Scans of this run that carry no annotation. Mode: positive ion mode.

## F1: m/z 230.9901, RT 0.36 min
142.086 100
229.155 84
114.056 17
70.067 17
124.077 12
96.082 12
143.087 11
130.051 8
139.034 7
84.043 6

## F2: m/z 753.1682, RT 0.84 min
591.113 100
592.116 33
423.071 28
329.065 14
753.170 11
287.056 9
593.119 8
424.075 7
573.105 6
439.062 5

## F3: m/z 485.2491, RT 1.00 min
188.070 100
205.098 21
146.062 13
153.019 13
189.074 12
159.090 4
195.029 3
144.081 3

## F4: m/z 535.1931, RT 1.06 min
188.071 100
353.085 31
205.097 24
146.061 12
189.074 12
185.042 11
206.101 6
354.086 5
159.093 3

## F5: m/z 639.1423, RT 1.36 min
287.054 100
379.035 29
317.067 27
449.110 15
505.067 13
153.018 13
380.038 10
288.061 10
318.065 8
361.022 8

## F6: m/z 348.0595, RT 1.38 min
287.057 100
288.059 13
237.030 13
219.019 9
289.063 6
110.972 6
98.976 6
201.006 5
128.986 4
146.999 4

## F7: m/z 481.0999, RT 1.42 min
301.034 100
153.018 86
285.040 22
302.035 13
319.043 7
273.038 4
229.053 4
287.054 4
286.038 4
257.040 3

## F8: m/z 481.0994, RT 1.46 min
301.034 100
153.018 74
285.039 47
302.036 18
286.042 8
231.032 7
319.044 6
303.049 6
154.017 6
273.037 5

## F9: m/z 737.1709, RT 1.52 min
575.119 100
423.071 49
576.124 41
329.064 33
287.054 23
424.076 13
557.102 12
449.093 8
558.113 7
737.174 7

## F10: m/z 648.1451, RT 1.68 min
489.101 100
287.055 44
327.048 29
471.089 21
490.104 15
505.072 14
633.142 12
449.110 12
305.067 12
472.098 12

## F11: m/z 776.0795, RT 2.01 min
453.008 100
153.017 67
454.011 31
471.021 19
434.996 12
427.028 12
455.010 7
154.021 6
287.052 5
143.035 5

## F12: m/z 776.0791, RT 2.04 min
453.009 100
153.017 79
454.014 23
427.032 14
471.021 10
428.035 5
154.022 5
455.021 5
434.994 4
603.005 4

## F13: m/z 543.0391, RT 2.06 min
303.013 100
304.015 16
302.004 14
513.015 7
501.001 6
276.021 5
265.008 5
275.017 5

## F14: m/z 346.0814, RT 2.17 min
147.045 100
165.056 28
301.123 13
119.049 12
148.049 10
237.023 6
219.023 4
257.031 4

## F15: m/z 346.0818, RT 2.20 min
147.044 100
301.126 49
165.055 33
148.049 9
302.130 9
119.051 8
219.018 7
185.044 6
191.057 5
123.039 5

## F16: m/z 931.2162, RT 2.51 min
303.050 100
465.102 56
304.055 18
287.055 16
466.109 10
305.058 3

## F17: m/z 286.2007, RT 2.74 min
286.201 100
196.169 28
178.159 22
268.193 19
100.076 14
166.158 12
195.162 10
158.085 8
197.172 8
250.181 5

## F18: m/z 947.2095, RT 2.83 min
303.050 100
465.102 56
466.107 15
304.054 15
305.059 3

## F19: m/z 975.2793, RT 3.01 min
287.055 100
449.108 74
450.112 18
288.059 15
451.114 3

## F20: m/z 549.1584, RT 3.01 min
387.105 100
388.108 24
549.157 20
120.081 4
151.038 4
389.110 4

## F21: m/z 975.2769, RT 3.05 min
287.055 100
449.108 66
450.112 14
288.059 13
451.115 4

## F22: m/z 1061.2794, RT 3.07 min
287.055 100
449.108 80
450.112 19
288.058 16
451.114 4

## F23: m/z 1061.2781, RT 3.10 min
287.055 100
449.107 76
288.059 16
450.112 15
451.112 4

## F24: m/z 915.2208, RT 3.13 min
287.055 100
449.108 54
288.059 16
450.111 14

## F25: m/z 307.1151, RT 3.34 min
137.023 100
307.116 55
263.081 36
139.039 20
219.091 18
85.030 13
245.070 12
120.082 11
247.082 11
147.049 8

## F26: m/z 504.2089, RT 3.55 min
222.135 100
121.030 28
504.211 15
223.139 13
136.063 12
204.122 11
207.065 8
148.062 7
137.061 4
151.071 4

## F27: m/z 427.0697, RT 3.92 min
297.075 100
137.059 69
279.065 40
216.122 39
205.050 33
311.091 33
269.082 31
253.087 25
210.070 21
221.059 18

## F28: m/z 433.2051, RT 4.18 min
433.205 100
271.062 12
153.022 11
107.050 7
159.116 5
273.078 5
303.053 5
133.098 4
97.029 4

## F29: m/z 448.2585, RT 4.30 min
287.054 100
288.059 17
445.272 11
445.236 8
184.074 7
84.084 6
109.101 5
177.109 5

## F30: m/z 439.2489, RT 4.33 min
107.049 100
169.049 51
275.092 27
108.053 9
170.053 6
276.095 5
127.039 4
151.038 3

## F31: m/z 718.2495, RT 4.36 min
191.070 100
151.038 52
209.081 48
387.146 48
137.060 36
163.074 25
223.040 22
181.048 21
177.054 17
355.116 16

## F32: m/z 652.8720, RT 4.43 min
133.086 100
177.112 36
481.260 34
347.078 24
437.240 24
89.061 21
525.290 20
393.209 19
87.046 18
463.249 17

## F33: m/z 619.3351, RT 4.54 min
540.006 100
477.988 35
558.016 29
393.972 20
475.992 18
120.080 17
455.986 15
219.149 15
413.976 11
415.972 10

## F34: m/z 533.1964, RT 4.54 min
255.065 100
256.068 14
147.043 13
261.125 12
149.074 11
177.056 7
213.055 7
227.069 7
530.265 6
530.945 5

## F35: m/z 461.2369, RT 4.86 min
461.235 100
303.051 18
335.095 4

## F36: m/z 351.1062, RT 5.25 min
147.045 100
187.118 36
119.050 23
148.047 13

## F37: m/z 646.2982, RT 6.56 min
334.141 100
335.144 20
337.104 13
336.156 13
352.151 6
338.111 3

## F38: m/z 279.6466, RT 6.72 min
184.073 100
125.000 93
240.097 34
86.097 34
136.932 33
198.966 30
180.958 29
104.107 29
154.940 26
162.944 23

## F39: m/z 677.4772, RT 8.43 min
677.481 100
203.054 11
280.961 5
316.941 4

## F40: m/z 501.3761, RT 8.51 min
501.376 100
203.052 10
205.069 2

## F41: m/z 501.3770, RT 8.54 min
501.377 100
203.053 29
205.068 4

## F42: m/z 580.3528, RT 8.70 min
580.352 100
309.278 21
310.285 5
177.113 3

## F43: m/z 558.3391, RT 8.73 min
558.337 100
309.278 25
310.285 10
203.054 8

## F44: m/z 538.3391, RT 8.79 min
538.339 100
309.281 38
536.325 11
310.276 7
536.818 6

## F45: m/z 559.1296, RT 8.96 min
559.130 100
357.068 11
225.059 11
223.063 10
300.061 9
299.059 8
301.058 8
356.070 8
287.008 7
227.041 6

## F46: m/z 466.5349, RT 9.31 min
466.535 100
303.052 16
464.526 5

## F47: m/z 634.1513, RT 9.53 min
634.151 100
357.067 13
301.061 10
356.069 9
223.062 7
358.067 7
300.063 6
286.005 5
225.064 5
224.063 5

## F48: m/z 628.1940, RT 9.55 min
355.070 100
223.063 67
299.062 61
285.009 61
225.042 36
356.071 33
359.029 29
357.068 22
224.066 18
281.051 18

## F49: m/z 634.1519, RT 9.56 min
634.153 100
357.070 22
225.062 17
299.060 16
225.040 14
224.061 13
358.070 12
359.067 12
227.038 12
285.004 12

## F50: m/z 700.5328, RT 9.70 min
184.073 100
262.253 41
248.237 14
502.462 10
575.502 7
520.471 6
185.075 6
250.256 6
263.257 5
682.528 5

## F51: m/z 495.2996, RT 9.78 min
495.300 100
242.285 5

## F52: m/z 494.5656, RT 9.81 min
494.567 100
492.548 2

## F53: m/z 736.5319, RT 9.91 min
736.534 100
184.074 2
482.312 1

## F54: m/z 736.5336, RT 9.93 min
736.534 100
184.073 2
482.313 1

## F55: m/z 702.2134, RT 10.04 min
355.070 100
299.062 52
184.073 43
359.028 42
356.071 39
223.064 34
285.008 30
371.099 20
429.089 18
225.044 18

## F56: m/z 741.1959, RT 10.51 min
299.062 100
359.027 57
262.252 50
239.095 40
149.046 35
167.056 32
415.036 32
225.043 28
300.061 25
281.050 22

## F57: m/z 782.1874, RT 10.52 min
184.073 100
782.188 16
357.068 5
355.071 3
356.073 3
185.077 3

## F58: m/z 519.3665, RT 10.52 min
519.363 100
431.313 29
409.330 26
215.126 23
381.340 14

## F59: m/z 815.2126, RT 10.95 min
355.070 100
299.060 68
239.094 58
356.069 38
149.044 28
285.010 27
415.038 26
300.063 26
167.056 23
359.028 22

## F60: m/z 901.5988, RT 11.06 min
901.596 100
591.375 6
766.507 6
707.451 5
533.327 5
649.400 5
765.492 5
897.742 5
475.281 5
359.204 4

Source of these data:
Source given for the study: food metagenome
Acquired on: maXis
Food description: pomegranite
Extract: ethanol
Material: Pomegranate_raw
Method: C18 RP-UHPLC, positive mode LC-MS/MS, Bruker maXis Impact
Study: GFOP - Food - Plate22 grain complex
